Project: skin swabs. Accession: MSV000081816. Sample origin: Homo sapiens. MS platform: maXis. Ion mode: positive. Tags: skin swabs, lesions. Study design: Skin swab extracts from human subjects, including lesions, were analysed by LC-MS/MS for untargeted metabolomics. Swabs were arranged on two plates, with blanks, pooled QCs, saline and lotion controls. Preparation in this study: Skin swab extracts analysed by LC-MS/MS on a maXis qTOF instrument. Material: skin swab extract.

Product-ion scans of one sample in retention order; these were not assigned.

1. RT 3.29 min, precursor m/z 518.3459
#mass/charge,Height
133.0845,65
137.0670,52
148.1205,30
187.0841,36
191.1281,71
228.1223,42
245.1723,37
293.1947,35
297.1895,50
309.1764,35
369.1018,29
479.9937,29
482.9237,30
498.2907,29
501.3208,57
502.1710,28
502.2350,44
518.3524,100

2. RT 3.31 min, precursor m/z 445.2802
#mass/charge,Height
89.0601,44
133.0869,72
177.1126,100
178.1169,16
192.1320,9
221.1398,23
232.1291,9
252.1666,12
267.1822,8
330.9785,9
391.1837,9
427.2971,26
428.2646,28
428.7640,40
436.7719,27
437.2719,23
439.2557,39
439.7474,20

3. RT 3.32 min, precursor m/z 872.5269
#mass/charge,Height
177.1131,33
332.9314,10
339.1939,10
453.7776,9
463.7660,9
491.4506,12
534.0161,10
633.3304,17
661.0968,8
753.1340,12
777.6105,9
805.3027,10
835.3787,9
855.5029,15
855.9117,15
866.5386,12
870.5891,14
872.5397,100

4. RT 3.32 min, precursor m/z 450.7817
#mass/charge,Height
87.0473,10
134.0896,6
144.0791,7
177.1136,9
193.0508,22
206.1282,5
210.1172,6
245.0763,5
309.1925,6
317.1498,6
353.2450,9
379.1021,5
431.1925,6
435.7627,7
439.7617,21
443.7608,7
448.2726,9
449.2702,100

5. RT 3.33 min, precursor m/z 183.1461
#mass/charge,Height
97.9687,7
141.9599,29
143.0866,4
156.1382,100
156.1704,3
157.1396,9
161.0996,6

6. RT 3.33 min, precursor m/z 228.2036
#mass/charge,Height
88.9339,4
153.1261,15
156.1336,6
159.8112,4
183.1507,100
184.1406,13
184.1595,15
192.1082,15
228.2037,21

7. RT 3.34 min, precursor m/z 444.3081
#mass/charge,Height
89.0622,44
89.0841,13
102.0692,11
120.0793,9
133.0842,15
161.1171,19
177.1105,36
187.1339,9
210.0881,12
248.1658,10
254.1400,11
261.1225,12
262.1021,11
379.2228,10
427.2888,100
428.2830,23
437.2875,10
442.2175,10

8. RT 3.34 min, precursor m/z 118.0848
#mass/charge,Height
101.0667,17
118.0872,100

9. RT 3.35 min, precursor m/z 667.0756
#mass/charge,Height
143.0847,7
159.1166,6
209.0966,6
221.1216,7
265.9574,7
268.0702,6
295.1674,6
297.2149,7
308.1352,7
394.1389,6
405.9642,6
421.0056,9
471.9016,6
488.2118,7
622.0334,100
623.0267,14
624.0345,7
663.8338,6

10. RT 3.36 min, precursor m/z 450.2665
#mass/charge,Height
90.0635,15
129.0585,14
130.0810,13
133.0858,100
155.0989,24
162.0592,15
177.1124,49
190.1184,15
193.0505,25
221.1358,34
237.0779,26
283.1788,14
291.8276,13
298.2056,13
343.0924,13
369.1660,14
397.2528,14
431.1873,27

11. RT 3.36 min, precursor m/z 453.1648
#mass/charge,Height
89.0596,77
103.0411,65
133.0856,100
147.0974,30
177.1161,37
177.1751,35
240.1592,26
244.1383,32
252.1619,27
279.1168,27
303.1363,26
313.2002,31
342.2439,30
357.2220,40
368.9147,26
389.1758,30
422.5190,27
433.2222,28

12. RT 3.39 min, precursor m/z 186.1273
#mass/charge,Height
93.0677,19
109.0659,32
117.9353,19
127.0919,21
130.1234,38
145.1038,74
158.1268,22
161.0990,20
162.1000,45
163.1141,100
164.1223,34
167.1094,31

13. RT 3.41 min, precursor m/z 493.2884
#mass/charge,Height
89.0596,8
111.0738,6
133.0862,27
177.1171,12
193.0485,100
194.0560,10
210.1165,6
221.1417,7
237.0760,32
238.0785,6
276.1530,7
281.1032,9
311.2675,6
397.2646,7
475.2168,50
476.2225,18
483.2806,11
483.7904,6

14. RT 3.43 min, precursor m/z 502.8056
#mass/charge,Height
89.0615,31
131.0692,17
133.0865,100
134.0940,10
165.0882,8
177.1109,34
190.1199,8
199.1229,8
221.1391,27
229.1220,7
232.1358,9
254.1498,8
265.1615,11
353.2163,8
371.2307,12
458.7783,8
485.2897,18
501.2567,26

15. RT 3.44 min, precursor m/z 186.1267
#mass/charge,Height
105.9345,15
127.1006,13
128.9575,14
133.1029,13
141.9556,21
143.0892,12
143.9564,15
144.0838,14
145.1073,43
145.9294,13
163.1175,53
186.1268,100

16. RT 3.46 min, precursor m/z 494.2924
#mass/charge,Height
87.0486,21
89.0631,46
133.0869,100
149.0255,30
156.0733,25
163.0743,21
177.1122,54
193.0485,45
222.1362,24
230.1074,30
251.1393,24
281.0965,25
300.1459,24
360.1845,22
448.7865,21
476.2404,27
485.3114,21
494.2979,21

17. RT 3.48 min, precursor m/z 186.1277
#mass/charge,Height
99.0625,41
127.0950,3
143.0936,13
145.1040,41
145.1444,19
146.1003,14
161.1015,15
163.1171,55
163.9674,16
181.1284,8
186.1294,100

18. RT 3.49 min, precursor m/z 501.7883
#mass/charge,Height
87.0494,89
103.0404,84
117.0612,88
125.0997,79
133.0912,73
157.0893,83
177.1113,75
187.0886,75
198.1251,94
219.1167,64
228.1222,100
267.1189,72
293.1996,77
309.1808,65
443.7754,76
449.2621,67
472.3047,82
485.2217,76

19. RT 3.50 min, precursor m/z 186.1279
#mass/charge,Height
75.0266,26
99.0614,23
113.0485,33
117.9351,21
127.0914,35
129.9731,25
139.9285,6
146.1016,20
162.0034,18
163.1168,90
163.9452,22
186.1318,100

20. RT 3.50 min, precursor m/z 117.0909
#mass/charge,Height
81.0694,25
117.0933,100

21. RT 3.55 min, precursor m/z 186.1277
#mass/charge,Height
99.0634,43
116.9688,14
126.9843,4
128.0900,20
130.1239,29
135.9441,21
145.1059,100
146.1203,25
163.1287,23
179.9582,19
181.1245,16
186.1298,81

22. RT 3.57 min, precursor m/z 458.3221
#mass/charge,Height
103.0754,32
104.0793,13
138.1012,15
144.1012,22
147.1007,34
205.1466,16
244.9914,14
263.1928,14
279.1632,16
284.1806,15
321.1528,22
383.2827,19
403.1432,14
438.2366,17
441.2385,23
441.3026,100
442.3122,29
443.3107,41

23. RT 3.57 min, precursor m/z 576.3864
#mass/charge,Height
89.0681,83
103.0422,100
103.0763,49
116.0710,42
149.1040,45
193.0518,51
228.1179,78
243.1468,44
325.1203,43
376.7164,49
500.7703,54
557.1569,48
559.3694,70
568.8594,73
571.8364,55
573.5933,54
574.7803,62
576.3886,90

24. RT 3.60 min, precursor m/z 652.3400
#mass/charge,Height
89.0624,72
133.0861,98
178.1110,52
193.0512,75
200.0841,77
233.1643,42
285.0679,42
316.1845,45
365.9476,48
383.8716,57
525.3115,39
545.0053,100
552.2522,44
602.1913,39
615.4637,42
623.8569,40
649.4394,46
650.3936,60

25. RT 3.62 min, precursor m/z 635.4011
#mass/charge,Height
89.0618,100
103.0389,48
131.0695,42
133.0904,52
161.1198,40
177.1196,52
193.0470,100
221.0903,40
266.9412,37
281.1053,40
373.1333,48
423.2269,53
433.2166,38
626.1435,38
626.8879,38
629.7855,44
633.3212,43
635.3944,69

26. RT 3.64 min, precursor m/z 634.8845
#mass/charge,Height
103.0375,48
133.0872,60
149.0327,44
219.1447,57
221.1425,75
237.0980,45
276.1560,47
290.8980,42
295.6815,54
296.1842,52
297.0095,46
318.7071,52
337.9302,44
349.1898,47
353.2077,44
393.2339,49
551.1559,45
633.3298,100

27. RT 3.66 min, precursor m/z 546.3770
#mass/charge,Height
89.0595,17
93.0698,18
133.0922,21
145.0995,16
147.1032,17
177.1104,18
230.1173,19
333.1815,15
388.0971,18
453.3106,15
472.3255,15
489.0492,15
516.7328,23
529.2997,18
529.3578,47
529.5680,19
544.3604,27
546.3841,100

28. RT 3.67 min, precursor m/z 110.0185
#mass/charge,Height
82.0134,41
87.0041,16
98.9404,10
99.9535,54
100.8615,23
110.0171,100

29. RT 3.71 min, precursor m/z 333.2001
#mass/charge,Height
107.0723,31
109.1038,25
147.0993,42
171.1160,26
172.0380,28
175.1332,34
189.9996,27
227.1470,46
233.1162,25
249.8413,26
269.1915,100
277.1400,36
279.1917,27
287.2096,58
288.2018,26
291.1567,59
315.1929,49
325.1345,25

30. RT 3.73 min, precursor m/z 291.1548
#mass/charge,Height
145.0688,30
145.1020,20
156.0760,30
165.0200,26
190.0974,24
191.1430,15
196.1037,17
199.1488,24
200.1199,18
203.1620,22
209.0257,16
227.1367,38
230.1254,19
246.2941,23
247.1581,20
251.0650,25
274.1393,17
291.1571,100

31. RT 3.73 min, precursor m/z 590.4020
#mass/charge,Height
89.0593,7
101.0630,14
103.0761,13
147.1026,10
199.0956,8
235.1516,11
250.1727,10
288.0166,8
297.0407,11
378.1541,7
386.1837,7
399.2523,9
429.1310,8
444.0617,7
573.3854,36
574.3903,25
588.4377,8
590.4068,100

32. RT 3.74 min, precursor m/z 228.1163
#mass/charge,Height
97.9922,77
123.1192,83
137.1323,83
151.1187,100
163.9381,68
167.1589,18
182.1298,95
183.1507,49
194.1527,63
209.1468,12
212.1619,70

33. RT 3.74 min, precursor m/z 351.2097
#mass/charge,Height
154.0017,32
160.1411,31
161.0961,34
164.9143,29
183.1158,29
189.0919,28
245.0509,39
268.1713,29
273.1635,36
285.1912,28
287.2007,35
288.1992,35
296.0351,39
315.1956,44
316.1858,36
321.1600,26
333.2056,100
351.2078,56

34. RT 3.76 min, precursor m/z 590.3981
#mass/charge,Height
101.0549,43
103.0636,48
133.0849,36
147.1005,100
177.1168,49
183.1071,41
193.1384,37
195.1324,42
252.1228,46
263.1861,39
291.1537,54
319.1550,45
412.0786,38
466.0600,38
484.2679,45
573.2284,36
573.3608,57
574.3892,39

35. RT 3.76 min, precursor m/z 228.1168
#mass/charge,Height
143.1428,3
186.9524,14
191.1437,16
209.1136,10
211.1300,12
228.1208,100

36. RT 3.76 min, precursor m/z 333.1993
#mass/charge,Height
105.0741,15
115.0778,19
161.0886,22
177.0860,17
213.1299,18
243.2085,17
245.1473,17
251.1747,21
261.1094,18
269.1873,19
270.1975,18
271.2038,27
275.1976,15
315.1939,21
315.2948,15
317.3000,17
331.1501,35
333.2031,100

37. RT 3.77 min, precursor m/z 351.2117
#mass/charge,Height
109.1036,10
143.0785,7
151.1074,7
173.1310,7
179.1058,10
196.0784,7
197.1411,7
229.1569,8
231.1389,7
255.1623,10
269.1835,10
275.1624,100
276.1690,15
286.1881,9
315.2027,15
331.1966,12
333.2032,49
334.2361,7

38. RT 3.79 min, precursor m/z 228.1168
#mass/charge,Height
109.0675,6
163.1081,16
176.1503,11
191.1110,1
210.1187,10
228.1206,100

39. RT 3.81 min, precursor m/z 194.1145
#mass/charge,Height
133.0777,25
134.0668,21
136.9295,25
154.9692,18
194.1179,100

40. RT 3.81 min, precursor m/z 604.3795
#mass/charge,Height
160.0592,85
175.0993,53
177.1142,60
219.1575,60
247.1173,64
248.0627,53
252.1082,64
267.1434,73
280.1409,67
371.0167,56
372.7925,88
432.2172,78
445.2364,72
467.9777,55
549.3481,85
566.2617,65
573.5826,100
599.5999,85

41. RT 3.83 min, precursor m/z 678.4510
#mass/charge,Height
101.0579,46
117.0541,42
133.0869,49
147.1004,43
175.1308,39
267.0276,54
309.2188,37
333.1923,49
389.1377,36
411.2034,39
416.2931,39
525.3181,50
587.3453,42
659.3946,36
661.4304,100
661.4635,56
665.3872,42
676.4478,82

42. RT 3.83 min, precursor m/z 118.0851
#mass/charge,Height
118.0863,100
118.1234,40
118.1381,22

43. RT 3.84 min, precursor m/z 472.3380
#mass/charge,Height
161.1133,27
171.1030,30
181.1123,28
238.1698,28
249.0440,32
263.1887,46
277.2034,29
296.2153,29
307.2088,50
331.0964,35
342.8898,26
384.1970,27
398.1385,26
416.1989,52
425.2766,40
434.1440,37
455.3230,100
456.3134,67

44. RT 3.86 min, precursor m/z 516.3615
#mass/charge,Height
103.0757,100
104.0806,38
117.0577,30
117.0915,36
133.0901,31
191.1388,35
224.1677,26
255.1508,30
285.0578,28
327.3010,25
337.1048,32
373.1965,26
410.4425,32
415.1839,29
439.2419,29
458.1308,29
499.3421,78
500.3593,42

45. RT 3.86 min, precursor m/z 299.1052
#mass/charge,Height
109.0910,8
219.0708,5
219.1409,5
225.0868,3
231.2008,2
239.1400,8
239.2368,13
257.2439,5
283.1702,9
297.1808,7
299.1096,100

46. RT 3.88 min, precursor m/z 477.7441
#mass/charge,Height
89.0618,30
179.1324,20
193.0503,100
194.0563,23
220.0547,15
228.1188,15
237.0778,16
240.0969,17
273.1500,16
277.8179,17
283.1729,13
302.1747,13
361.2304,16
369.6895,13
397.2601,20
433.2927,15
459.2792,29
475.2604,13

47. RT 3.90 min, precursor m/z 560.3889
#mass/charge,Height
101.0606,52
133.0873,53
136.0820,51
145.0910,56
147.1012,97
163.0777,45
175.0778,46
177.1109,100
190.1208,73
191.0879,45
321.1511,48
323.8494,75
351.0634,51
442.1873,57
505.2426,47
530.7557,46
542.3343,48
543.3775,49

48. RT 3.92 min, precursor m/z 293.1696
#mass/charge,Height
89.0599,4
95.0879,5
169.1059,4
171.1204,3
183.2301,4
199.1498,5
219.1697,6
229.1605,15
229.1895,4
230.1519,4
247.1681,100
248.1755,16
257.1549,4
274.1046,4
275.2019,3
278.0689,3
288.1842,5

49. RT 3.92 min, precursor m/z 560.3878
#mass/charge,Height
103.0767,22
119.0742,26
147.1026,26
191.1280,43
219.1678,26
228.1202,24
247.1726,22
282.8472,26
311.2623,23
321.2292,21
330.1629,23
340.1335,20
365.2606,25
457.1870,25
483.1821,20
540.2667,27
543.3693,100
558.3802,44

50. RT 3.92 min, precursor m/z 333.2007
#mass/charge,Height
164.1153,19
173.1375,18
210.1847,18
241.1931,19
247.1680,100
251.1830,22
257.1946,16
269.1509,22
271.2007,16
285.1851,22
287.2033,22
287.2218,17
288.1928,15
293.1805,90
296.1570,17
315.1991,27
331.1901,16
333.1985,51

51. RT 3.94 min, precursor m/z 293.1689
#mass/charge,Height
97.0642,6
108.0699,9
121.1025,10
134.1021,8
139.0358,7
147.0829,6
159.1232,6
165.0949,6
187.1109,8
187.1463,6
195.1023,8
229.1584,17
247.1692,100
248.1741,17
248.2251,8
255.1656,6
275.1635,24
291.1596,16

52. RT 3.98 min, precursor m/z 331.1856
#mass/charge,Height
93.0589,20
172.9545,33
259.2021,24
267.1772,19
268.1793,19
271.1323,20
283.0198,23
285.1830,68
286.1915,40
287.1902,29
289.8822,44
297.1948,20
303.1895,17
311.1225,22
312.1721,21
315.1977,23
318.1763,20
331.1894,100

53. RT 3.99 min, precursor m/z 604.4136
#mass/charge,Height
87.0459,41
133.0852,100
206.1423,28
231.1619,36
235.1489,35
269.2052,32
307.2028,30
309.2015,28
325.1739,35
337.2252,32
346.8955,33
364.1622,36
529.3470,40
586.3071,35
587.3850,44
591.1310,31
602.3304,32
602.3823,65

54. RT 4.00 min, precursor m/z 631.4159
#mass/charge,Height
149.0231,30
151.1148,41
161.1191,33
215.0340,30
249.1731,44
252.0557,31
276.8314,32
279.1826,58
287.1447,27
307.2253,46
308.2213,31
323.1894,27
328.1862,28
415.2362,50
434.0596,27
617.9092,29
626.3530,42
631.4211,100

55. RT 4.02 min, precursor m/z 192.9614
#mass/charge,Height
135.0437,73
141.0352,41
164.1139,44
174.9480,60
177.0922,53
192.9635,100

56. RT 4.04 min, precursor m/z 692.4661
#mass/charge,Height
89.0653,61
103.0774,47
124.0788,71
173.1398,63
195.1181,45
221.1400,52
230.0364,45
263.1559,60
280.1492,46
352.1613,63
367.2263,55
480.1767,51
497.3289,45
533.5511,73
652.3026,65
675.4796,54
676.4630,100
690.4657,51

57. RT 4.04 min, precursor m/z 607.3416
#mass/charge,Height
89.0595,17
113.0591,14
133.0808,11
147.1073,12
177.1169,11
193.0494,100
212.1677,10
237.0792,24
266.1850,9
271.1003,9
326.1245,11
361.2028,16
425.0102,12
457.2172,17
530.9142,9
577.7861,12
600.3524,9
605.3356,20

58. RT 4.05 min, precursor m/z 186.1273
#mass/charge,Height
94.9457,6
99.0618,17
107.0849,30
128.9521,31
143.0851,14
145.1031,30
161.9697,24
163.1112,51
164.1156,5
180.0175,27
184.1447,14
186.1274,100

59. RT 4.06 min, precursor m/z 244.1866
#mass/charge,Height
110.0828,3
163.1527,6
180.1775,3
181.1545,5
226.1801,100
227.1567,3
227.1826,11
244.1898,10

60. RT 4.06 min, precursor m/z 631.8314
#mass/charge,Height
89.0634,21
101.0608,18
133.0873,45
169.1271,11
177.1003,13
193.0499,100
219.0731,12
221.1412,18
237.0774,23
249.1688,12
264.0946,12
275.0614,10
312.2159,9
414.2008,10
460.2235,13
461.0068,10
629.3676,20
629.8549,19

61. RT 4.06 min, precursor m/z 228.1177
#mass/charge,Height
124.1258,12
124.9771,11
139.9789,11
181.1800,10
209.1651,13
211.1297,12
228.1165,100

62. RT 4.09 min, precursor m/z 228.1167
#mass/charge,Height
164.9171,12
169.5913,3
228.1203,100

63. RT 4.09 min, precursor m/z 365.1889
#mass/charge,Height
101.0609,13
121.1008,12
147.1156,12
199.1131,15
217.0852,13
228.1868,13
255.1705,32
257.1562,14
257.1855,27
259.1274,14
273.1526,12
273.1874,15
283.1725,12
301.1817,32
319.1902,19
329.1675,16
347.1845,100
363.1822,19

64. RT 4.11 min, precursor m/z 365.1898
#mass/charge,Height
165.0648,15
169.1143,19
180.0724,19
188.1209,17
199.1128,26
203.1039,17
213.9333,17
217.0909,22
259.1317,27
285.1921,16
301.1448,22
301.1772,19
319.1878,32
329.1742,52
330.1411,17
347.1834,100
363.1774,18
365.1930,59

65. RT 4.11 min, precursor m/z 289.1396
#mass/charge,Height
99.0423,32
107.0874,33
109.0959,27
114.0621,24
141.0711,25
161.0604,100
173.0583,40
179.9754,31
187.0876,38
197.1327,33
203.1058,26
207.1366,33
226.1351,33
229.1230,26
239.1068,32
271.1652,24
272.2135,30
287.2756,27

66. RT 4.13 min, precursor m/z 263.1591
#mass/charge,Height
85.9772,3
137.0957,24
199.1477,98
200.1428,16
201.1666,19
203.1429,20
217.1591,100
235.0257,23
241.0664,14
242.0627,18
242.9933,11

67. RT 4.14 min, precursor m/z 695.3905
#mass/charge,Height
133.0891,47
159.0911,42
175.1440,26
177.1180,31
193.0473,100
228.1133,38
237.0789,34
308.9977,27
335.0731,29
349.1987,33
391.1567,30
487.2010,33
604.9023,27
630.3872,29
658.2681,27
667.0883,40
686.9211,34
693.4784,29

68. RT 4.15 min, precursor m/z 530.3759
#mass/charge,Height
87.0474,50
141.1302,29
190.1198,34
193.0523,28
274.1141,42
275.1255,30
289.2158,29
302.1865,29
345.2020,27
384.1782,31
391.1603,31
447.2372,32
455.1212,26
513.3645,66
526.0964,27
528.2401,32
528.4047,33
530.3791,100

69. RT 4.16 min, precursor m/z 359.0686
#mass/charge,Height
149.0250,10
166.0809,4
193.0501,100
193.0900,4
203.1805,4
227.1420,5
247.2025,4
256.2294,5
269.0522,4
270.0447,5
277.1650,3
304.0272,5
317.2140,4
322.2054,4
324.8891,3
341.0653,25
342.0715,4
357.1497,4

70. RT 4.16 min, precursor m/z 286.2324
#mass/charge,Height
104.0711,47
115.0758,18
141.0901,12
155.0073,14
183.0608,7
183.1740,100
209.1364,19
209.1572,18
213.0441,18
218.1970,23
225.8991,17
228.1271,23
229.1084,10
234.8410,5
263.8377,16
286.2365,59

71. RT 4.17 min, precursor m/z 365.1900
#mass/charge,Height
190.1317,14
198.1341,14
217.1631,15
227.1372,21
245.2021,15
255.1752,13
256.1759,21
266.9982,12
271.1780,13
273.1497,18
277.1701,14
301.1839,19
307.1505,15
316.2033,100
317.2225,15
331.1969,21
335.2150,17
345.1628,18

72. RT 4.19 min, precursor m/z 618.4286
#mass/charge,Height
102.0697,40
103.0806,39
163.1056,49
182.0778,41
247.9286,38
253.1430,39
265.9454,54
290.9237,40
310.9918,43
327.1991,44
329.9751,41
456.0009,41
477.9883,60
489.2591,42
540.0123,93
558.0160,40
598.2048,40
601.4197,100

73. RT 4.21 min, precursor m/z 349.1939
#mass/charge,Height
134.0861,32
145.0937,24
171.1013,23
181.1185,32
188.1068,29
199.1064,24
209.1255,23
225.0989,28
258.1971,27
269.1867,32
285.1907,30
295.1686,30
295.2351,24
315.1884,30
333.2072,100
347.1852,39
347.2339,32
349.1900,60

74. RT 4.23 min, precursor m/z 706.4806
#mass/charge,Height
135.1161,14
140.0674,14
157.0869,20
183.1557,18
217.1150,23
317.8289,17
327.1570,17
349.1831,22
355.1918,15
357.1985,18
373.1875,21
374.0644,15
389.2031,21
538.1841,17
610.2972,14
627.5284,14
677.3449,14
706.4897,100
